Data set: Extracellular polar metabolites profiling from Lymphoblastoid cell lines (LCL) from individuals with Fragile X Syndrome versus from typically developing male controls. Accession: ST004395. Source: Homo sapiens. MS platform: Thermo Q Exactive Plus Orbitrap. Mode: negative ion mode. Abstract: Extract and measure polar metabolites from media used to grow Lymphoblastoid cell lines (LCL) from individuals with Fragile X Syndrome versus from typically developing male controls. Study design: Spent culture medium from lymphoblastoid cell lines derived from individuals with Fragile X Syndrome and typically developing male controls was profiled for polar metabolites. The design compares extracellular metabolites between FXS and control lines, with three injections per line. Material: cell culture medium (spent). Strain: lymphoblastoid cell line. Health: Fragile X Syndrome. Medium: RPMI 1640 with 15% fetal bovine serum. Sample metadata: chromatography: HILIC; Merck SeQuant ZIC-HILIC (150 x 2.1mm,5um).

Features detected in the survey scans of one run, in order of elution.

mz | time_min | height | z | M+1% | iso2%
103.998 | 4.78 | 5.9e4 | - | - | -
112.998 | 4.78 | 5.3e4 | - | - | -
109.076 | 4.78 | 5.3e4 | - | - | -
92.013 | 4.78 | 4.3e4 | - | - | -
176.071 | 4.80 | 1.4e5 | - | - | -
211.976 | 4.80 | 8.3e4 | - | - | -
149.082 | 4.80 | 6.2e4 | - | - | -
152.082 | 4.80 | 4.7e4 | - | - | -
134.894 | 4.83 | 3.1e5 | - | - | -
117.020 | 4.83 | 2.2e5 | - | - | -
196.028 | 4.83 | 2.1e5 | - | - | -
227.105 | 4.83 | 1.2e5 | - | - | -
115.039 | 4.83 | 1.1e5 | - | - | -
253.084 | 4.83 | 1.1e5 | - | - | -
141.029 | 4.83 | 8.5e4 | - | - | -
106.043 | 4.83 | 6.9e4 | - | - | -
195.067 | 4.83 | 6.5e4 | - | - | -
268.095 | 4.83 | 5.9e4 | - | - | -
270.111 | 4.83 | 5.7e4 | - | - | -
244.120 | 4.83 | 5.7e4 | - | - | -
215.057 | 4.83 | 5.7e4 | - | - | -
607.224 | 4.83 | 5.5e4 | - | - | -
168.040 | 4.83 | 5.1e4 | - | - | -
219.175 | 4.83 | 4.9e4 | - | - | -
221.068 | 4.83 | 4.1e4 | - | - | -
192.066 | 4.85 | 1.1e5 | - | - | -
136.891 | 4.85 | 9.6e4 | - | - | -
184.960 | 4.85 | 7.8e4 | - | - | -
123.066 | 4.85 | 5.9e4 | - | - | -
180.041 | 4.85 | 5.8e4 | - | - | -
139.061 | 4.85 | 5.0e4 | - | - | -
96.044 | 4.85 | 4.6e4 | - | - | -
250.996 | 4.88 | 4.7e4 | - | - | -
147.044 | 4.90 | 2.3e5 | - | - | -
263.023 | 4.90 | 2.2e5 | 1 | 13 | -
238.002 | 4.90 | 8.1e4 | - | - | -
126.055 | 4.90 | 7.3e4 | - | - | -
163.025 | 4.90 | 4.7e4 | - | - | -
137.054 | 4.90 | 4.5e4 | - | - | -
76.003 | 4.92 | 2.1e5 | - | - | -
94.003 | 4.92 | 2.1e5 | - | - | -
135.066 | 4.92 | 1.9e5 | - | - | -
144.029 | 4.92 | 1.8e5 | - | - | -
115.919 | 4.92 | 1.6e5 | - | - | -
179.057 | 4.92 | 1.4e5 | - | - | -
143.035 | 4.92 | 1.3e5 | - | - | -
272.883 | 4.92 | 1.2e5 | - | - | -
96.976 | 4.92 | 1.2e5 | - | - | -
158.054 | 4.92 | 1.2e5 | - | - | -
115.014 | 4.92 | 1.1e5 | - | - | -
187.073 | 4.92 | 1.1e5 | - | - | -
170.046 | 4.92 | 1.1e5 | - | - | -
137.046 | 4.92 | 1.1e5 | - | - | -
118.003 | 4.92 | 1.1e5 | - | - | -
243.062 | 4.92 | 9.1e4 | - | - | -
123.030 | 4.92 | 9.0e4 | - | - | -
219.088 | 4.92 | 8.5e4 | - | - | -
106.036 | 4.92 | 8.1e4 | - | - | -
220.084 | 4.92 | 7.9e4 | - | - | -
122.071 | 4.92 | 7.9e4 | - | - | -
187.098 | 4.92 | 7.7e4 | - | - | -
154.061 | 4.92 | 7.5e4 | - | - | -
73.016 | 4.92 | 7.3e4 | - | - | -
116.034 | 4.92 | 7.2e4 | - | - | -
160.070 | 4.92 | 6.9e4 | - | - | -
197.057 | 4.92 | 6.3e4 | - | - | -
217.084 | 4.92 | 6.0e4 | - | - | -
109.003 | 4.92 | 5.7e4 | - | - | -
199.081 | 4.92 | 5.4e4 | - | - | -
279.084 | 4.92 | 5.3e4 | - | - | -
127.014 | 4.92 | 4.7e4 | - | - | -
306.058 | 4.93 | 1.6e5 | 1 | 6 | -
245.078 | 4.95 | 2.8e5 | - | - | -
100.932 | 4.95 | 1.9e5 | - | - | -
95.979 | 4.95 | 1.5e5 | - | - | -
116.070 | 4.95 | 1.2e5 | - | - | -
172.957 | 4.95 | 9.7e4 | - | - | -
99.924 | 4.95 | 8.7e4 | - | - | -
249.948 | 4.95 | 6.9e4 | - | - | -
300.040 | 4.95 | 6.2e4 | - | - | -
138.019 | 4.95 | 6.2e4 | - | - | -
236.056 | 4.95 | 5.9e4 | - | - | -
316.013 | 4.95 | 5.6e4 | - | - | -
385.071 | 4.95 | 4.5e4 | - | - | -
273.111 | 4.95 | 4.3e4 | - | - | -
351.133 | 4.95 | 7.5e4 | 1 | 26 | -
379.097 | 4.98 | 6.4e4 | - | - | -
114.933 | 5.00 | 1.6e5 | - | - | -
150.022 | 5.00 | 9.2e4 | - | - | -
246.081 | 5.00 | 4.1e4 | - | - | -
225.089 | 5.02 | 3.2e5 | - | - | -
88.996 | 5.02 | 2.9e5 | - | - | -
237.089 | 5.02 | 2.2e5 | - | - | -
195.905 | 5.02 | 1.9e5 | - | - | -
239.105 | 5.02 | 1.9e5 | - | - | -
243.100 | 5.02 | 1.7e5 | - | - | -
242.105 | 5.02 | 1.6e5 | - | - | -
223.073 | 5.02 | 1.5e5 | - | - | -
224.094 | 5.02 | 1.5e5 | 1 | 4 | -
249.049 | 5.02 | 1.5e5 | - | - | -
148.062 | 5.02 | 1.4e5 | - | - | -
308.074 | 5.02 | 1.3e5 | - | - | -
234.099 | 5.02 | 8.7e4 | - | - | -
176.065 | 5.02 | 8.7e4 | - | - | -
249.089 | 5.02 | 7.9e4 | - | - | -
192.911 | 5.02 | 7.8e4 | - | - | -
227.068 | 5.02 | 7.7e4 | - | - | -
110.999 | 5.02 | 7.6e4 | - | - | -
246.100 | 5.02 | 7.5e4 | - | - | -
234.872 | 5.02 | 7.4e4 | - | - | -
242.068 | 5.02 | 6.5e4 | - | - | -
221.104 | 5.02 | 6.3e4 | - | - | -
215.057 | 5.02 | 5.9e4 | - | - | -
231.100 | 5.02 | 5.8e4 | - | - | -
258.100 | 5.02 | 5.7e4 | - | - | -
124.039 | 5.02 | 5.5e4 | - | - | -
281.116 | 5.02 | 4.8e4 | - | - | -
254.116 | 5.02 | 4.6e4 | - | - | -
284.127 | 5.02 | 4.4e4 | - | - | -
233.068 | 5.02 | 4.3e4 | - | - | -
316.890 | 5.02 | 4.3e4 | - | - | -
280.132 | 5.02 | 4.2e4 | - | - | -
118.926 | 5.04 | 1.0e5 | - | - | -
162.959 | 5.04 | 8.6e4 | - | - | -
240.871 | 5.04 | 8.3e4 | - | - | -
213.185 | 5.04 | 6.1e4 | - | - | -
255.089 | 5.04 | 4.5e4 | - | - | -
269.979 | 5.04 | 4.2e4 | - | - | -
90.932 | 5.07 | 2.0e5 | - | - | -
229.084 | 5.07 | 1.6e5 | - | - | -
126.030 | 5.07 | 1.4e5 | - | - | -
122.966 | 5.07 | 8.9e4 | - | - | -
220.083 | 5.07 | 8.8e4 | - | - | -
241.121 | 5.07 | 7.6e4 | - | - | -
238.093 | 5.07 | 6.8e4 | - | - | -
256.084 | 5.07 | 6.3e4 | - | - | -
263.105 | 5.07 | 6.2e4 | - | - | -
236.870 | 5.07 | 6.0e4 | - | - | -
265.085 | 5.07 | 4.9e4 | - | - | -
242.873 | 5.07 | 4.8e4 | - | - | -
262.095 | 5.07 | 4.7e4 | - | - | -
272.079 | 5.07 | 4.3e4 | - | - | -
236.094 | 5.07 | 4.2e4 | - | - | -
228.089 | 5.09 | 3.2e5 | 1 | 16 | -
188.057 | 5.09 | 2.7e5 | - | - | -
241.084 | 5.09 | 1.5e5 | - | - | -
240.089 | 5.09 | 1.3e5 | - | - | -
270.976 | 5.09 | 1.3e5 | - | - | -
174.041 | 5.09 | 1.3e5 | - | - | -
235.073 | 5.09 | 1.1e5 | - | - | -
282.111 | 5.09 | 1.1e5 | - | - | -
288.986 | 5.09 | 1.0e5 | - | - | -
230.068 | 5.09 | 1.0e5 | - | - | -
267.100 | 5.09 | 9.6e4 | - | - | -
294.111 | 5.09 | 8.9e4 | - | - | -
105.988 | 5.09 | 8.8e4 | - | - | -
117.054 | 5.09 | 8.3e4 | - | - | -
227.068 | 5.09 | 7.9e4 | - | - | -
238.084 | 5.09 | 7.9e4 | - | - | -
221.068 | 5.09 | 7.6e4 | - | - | -
339.094 | 5.09 | 7.5e4 | - | - | -
238.870 | 5.09 | 6.7e4 | - | - | -
292.140 | 5.09 | 6.6e4 | - | - | -
80.010 | 5.09 | 6.4e4 | - | - | -
271.095 | 5.09 | 6.2e4 | - | - | -
442.112 | 5.09 | 6.1e4 | - | - | -
256.121 | 5.09 | 5.7e4 | - | - | -
308.126 | 5.09 | 5.4e4 | - | - | -
288.110 | 5.09 | 4.7e4 | - | - | -
319.142 | 5.09 | 4.7e4 | - | - | -
271.131 | 5.09 | 4.7e4 | - | - | -
229.073 | 5.09 | 4.5e4 | - | - | -
231.006 | 5.09 | 4.4e4 | - | - | -
256.028 | 5.11 | 5.4e4 | - | - | -
189.057 | 5.14 | 2.8e5 | - | - | -
222.011 | 5.14 | 5.9e4 | - | - | -
224.078 | 5.14 | 5.5e4 | - | - | -
240.143 | 5.14 | 5.2e4 | - | - | -
279.101 | 5.14 | 5.0e4 | - | - | -
253.121 | 5.16 | 1.2e5 | - | - | -
237.871 | 5.16 | 1.2e5 | - | - | -
292.132 | 5.16 | 8.8e4 | - | - | -
241.121 | 5.16 | 8.2e4 | - | - | -
240.100 | 5.16 | 7.9e4 | - | - | -
259.095 | 5.16 | 7.5e4 | - | - | -
254.105 | 5.16 | 7.4e4 | - | - | -
309.122 | 5.16 | 7.3e4 | - | - | -
111.019 | 5.19 | 4.0e5 | - | - | -
125.034 | 5.19 | 3.8e5 | - | - | -
74.023 | 5.19 | 3.5e5 | - | - | -
226.083 | 5.19 | 2.2e5 | 1 | 3 | -
223.073 | 5.19 | 1.7e5 | - | - | -
266.116 | 5.19 | 1.1e5 | - | - | -
269.116 | 5.19 | 1.0e5 | - | - | -
283.131 | 5.19 | 1.0e5 | - | - | -
239.069 | 5.19 | 1.0e5 | - | - | -
228.931 | 5.19 | 8.8e4 | - | - | -
250.094 | 5.19 | 7.7e4 | - | - | -
305.127 | 5.19 | 7.6e4 | - | - | -
223.083 | 5.19 | 7.2e4 | - | - | -
